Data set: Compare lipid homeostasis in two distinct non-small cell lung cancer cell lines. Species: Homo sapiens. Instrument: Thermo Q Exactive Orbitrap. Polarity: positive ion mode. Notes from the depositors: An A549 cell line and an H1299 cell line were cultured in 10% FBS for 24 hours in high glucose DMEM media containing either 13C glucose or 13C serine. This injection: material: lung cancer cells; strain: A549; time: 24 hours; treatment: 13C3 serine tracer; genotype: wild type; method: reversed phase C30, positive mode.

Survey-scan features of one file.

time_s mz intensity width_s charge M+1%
1048 341.3043 1.8e5 5 - -
1048 265.2523 1.6e5 9 - -
1048 408.2852 1.4e5 23 - -
1049 1012.9368 2.0e5 9 - -
1049 848.5535 1.9e5 7 - -
1049 384.2743 1.4e5 22 - -
1050 690.6400 2.0e5 16 - -
1050 434.2741 1.6e5 23 - -
1050 728.7160 1.5e5 10 - -
1050 809.5876 2.4e5 12 - -
1051 781.6908 1.5e5 10 - -
1052 610.1838 4.6e5 6 1 44
1052 879.6076 1.8e5 9 - -
1053 875.6789 3.6e5 32 - -
1053 493.4727 1.5e5 24 - -
1054 979.8999 3.3e5 7 1 73
1054 1075.3058 3.2e5 3 - -
1054 705.6608 2.3e5 31 - -
1054 478.3880 1.7e5 20 - -
1054 383.2035 1.6e5 21 - -
1054 450.2843 1.6e5 8 - -
1054 757.5500 1.5e5 4 - -
1055 755.5393 4.3e5 17 1 45
1055 1072.3081 3.7e5 6 1 100
1055 1100.3366 3.0e5 3 1 66
1055 548.4264 1.8e5 21 - -
1055 417.3765 1.6e5 28 - -
1055 1103.3377 1.5e5 3 - -
1056 811.7037 4.7e5 26 1 58
1056 437.3452 1.5e5 21 - -
1056 492.4043 1.4e5 22 - -
1056 715.6907 2.7e5 27 - -
1057 449.2935 4.1e5 28 - -
1057 791.7334 3.4e5 28 - -
1057 780.5503 3.3e5 19 - -
1057 509.5037 2.2e5 7 - -
1057 770.5099 1.6e5 9 - -
1057 283.2822 1.5e5 11 - -
1058 363.2525 2.0e5 28 - -
1058 754.7375 1.7e5 25 - -
1058 815.7778 1.5e5 7 - -
1060 727.5718 3.5e5 11 1 58
1060 639.6310 3.3e5 31 - -
1060 789.7210 2.8e5 24 - -
1060 932.6218 2.4e5 5 - -
1060 876.6825 2.1e5 26 - -
1060 848.5530 1.5e5 6 - -
1060 1012.9386 1.4e5 5 - -
1061 463.3892 2.4e5 25 - -
1061 217.0178 1.7e5 32 - -
1062 729.5804 3.2e5 9 - -
1062 788.7223 1.6e5 9 - -
1062 815.7345 1.7e5 16 - -
1062 792.7386 1.7e5 17 - -
1062 966.9165 1.6e5 10 - -
1063 710.6854 3.2e5 23 - -
1063 225.1959 2.5e5 16 - -
1063 626.5912 2.2e5 27 - -
1063 478.4013 1.8e5 9 - -
1063 646.6339 1.6e5 13 - -
1063 485.2724 1.6e5 9 - -
1063 256.2462 1.5e5 20 - -
1064 691.5100 4.7e5 5 1 54
1064 820.5617 2.1e5 7 - -
1064 367.3761 2.1e5 17 - -
1064 339.3447 2.0e5 22 - -
1064 887.5649 2.0e5 7 - -
1064 420.3468 1.8e5 9 - -
1064 879.6081 1.8e5 6 - -
1064 862.5690 1.8e5 8 - -
1064 955.8428 1.6e5 8 - -
1064 461.1929 1.5e5 15 - -
1065 553.5297 2.9e5 5 - -
1065 819.6302 2.8e5 9 - -
1065 625.5513 2.8e5 8 1 51
1065 1370.2412 2.0e5 9 - -
1065 630.5450 1.7e5 7 - -
1065 361.2734 1.6e5 5 - -
1065 436.2694 1.6e5 6 - -
1065 631.5480 1.5e5 4 - -
1065 583.5198 1.5e5 17 - -
1065 269.2108 1.4e5 13 - -
1066 800.5789 4.0e5 5 - -
1066 432.2740 3.2e5 15 - -
1066 651.5676 2.8e5 4 - -
1066 680.6393 2.6e5 34 - -
1066 513.3040 2.0e5 19 - -
1066 449.4329 2.0e5 4 - -
1066 427.3931 2.0e5 4 - -
1066 386.1957 1.8e5 9 - -
1066 538.5186 1.7e5 11 - -
1066 529.5312 1.5e5 6 - -
1067 684.5403 4.2e5 8 - -
1067 878.6040 3.8e5 5 - -
1067 744.5461 3.5e5 6 - -
1067 1043.9525 3.2e5 16 - -
1067 465.4279 3.1e5 7 - -
1067 834.6004 2.2e5 6 - -
1067 526.3165 2.0e5 22 - -
1067 1008.9634 2.0e5 19 - -
1067 603.5338 1.9e5 6 - -
1067 987.8875 1.8e5 15 - -
1067 762.5262 1.8e5 7 - -
1067 461.2890 1.8e5 7 - -
1067 836.5544 1.5e5 7 - -
1068 698.6483 4.4e5 12 - -
1068 436.3416 4.2e5 28 - -
1068 961.8910 4.2e5 18 - -
1068 866.6040 3.7e5 7 - -
1068 450.2842 3.4e5 9 1 43
1068 493.4585 2.9e5 6 - -
1068 672.6118 2.4e5 28 - -
1068 325.3097 2.3e5 35 - -
1068 355.3202 2.1e5 4 - -
1068 388.3781 2.0e5 9 - -
1068 462.3058 1.6e5 23 - -
1068 671.6367 1.5e5 11 - -
1068 341.3044 1.4e5 19 - -
1068 764.6781 2.6e5 22 - -
1068 1056.9648 2.1e5 8 - -
1068 531.4072 1.9e5 29 - -
1068 673.5882 1.6e5 18 - -
1069 416.3731 4.2e5 33 - -
1069 484.2687 3.9e5 9 - -
1069 772.7279 3.8e5 13 - -
1069 950.5572 3.6e5 14 - -
1069 1031.9421 3.6e5 22 - -
1070 952.5549 4.3e5 13 1 38
1070 1042.9484 3.8e5 16 - -
1070 521.5043 3.1e5 19 - -
1070 1015.9201 2.8e5 13 - -
1070 401.3243 1.4e5 4 - -
1071 238.0861 2.3e5 10 - -
1071 384.2953 1.7e5 10 - -
1072 607.3644 3.5e5 8 - -
1073 765.5385 4.4e5 14 - -
1073 495.2291 4.3e5 8 - -
1073 899.5318 2.8e5 7 - -
1073 580.4938 2.3e5 17 - -
1074 764.5360 4.0e5 7 - -
1074 552.3062 3.0e5 8 - -
1074 270.8805 2.2e5 6 - -
1074 696.6461 2.2e5 10 - -
1074 215.0254 2.2e5 7 - -
1074 679.5753 4.7e5 9 - -
1074 662.4464 3.4e5 6 - -
1074 229.1010 2.7e5 5 - -
1074 756.5138 2.5e5 6 - -
1075 962.8940 3.1e5 20 - -
1075 228.0932 1.5e5 5 - -
1076 859.4878 4.8e5 9 - -
1076 793.6078 3.7e5 9 - -
1076 969.8601 3.7e5 11 1 82
1076 526.2928 2.2e5 6 - -
1077 495.2385 4.0e5 5 - -
1079 880.6559 4.4e5 12 - -
1079 574.3158 3.9e5 12 - -
1079 766.5395 3.4e5 4 - -
1079 625.5875 3.8e5 14 1 56
1079 712.7190 3.7e5 24 - -
1079 541.3353 3.4e5 13 - -
1079 609.5911 2.1e5 6 - -
1079 835.5227 2.0e5 6 - -
1079 420.3466 1.6e5 14 - -
1080 772.5839 4.7e5 16 - -
1080 759.6749 4.0e5 7 - -
1080 762.6997 3.5e5 13 - -
1080 734.6952 3.1e5 19 - -
1080 742.5372 2.2e5 10 - -
1080 462.3057 1.4e5 18 - -
1081 715.6901 3.2e5 14 - -
1081 772.6927 2.7e5 9 1 51
1081 719.5406 1.9e5 7 - -
1081 764.6780 1.8e5 10 - -
1082 768.5510 3.1e5 25 - -
1082 577.4469 1.5e5 5 - -
1083 796.7116 2.4e5 9 - -
1083 750.6897 2.0e5 11 - -
1083 575.3197 1.7e5 10 - -
1083 507.3507 1.6e5 11 - -
1084 718.5379 4.1e5 9 - -
1084 1146.3262 3.9e5 5 1 102
1084 811.7025 3.4e5 9 - -
1084 719.6759 1.5e5 8 - -
1084 788.4762 1.5e5 6 - -
1085 692.5588 2.7e5 12 - -
1085 791.7333 2.4e5 11 - -
1085 724.7286 2.0e5 11 - -
1085 999.8701 2.7e5 15 - -
1085 463.3891 2.2e5 14 - -
1085 859.6838 1.9e5 18 - -
1085 739.7024 1.9e5 6 - -
1085 797.7191 1.6e5 8 - -
1086 814.4917 3.0e5 7 - -
1086 776.7137 2.6e5 10 - -
1086 361.2884 1.6e5 5 - -
1086 876.6821 1.5e5 8 - -
1086 816.4888 1.4e5 8 - -
1087 757.6949 3.8e5 10 - -
1087 789.7206 2.3e5 13 - -
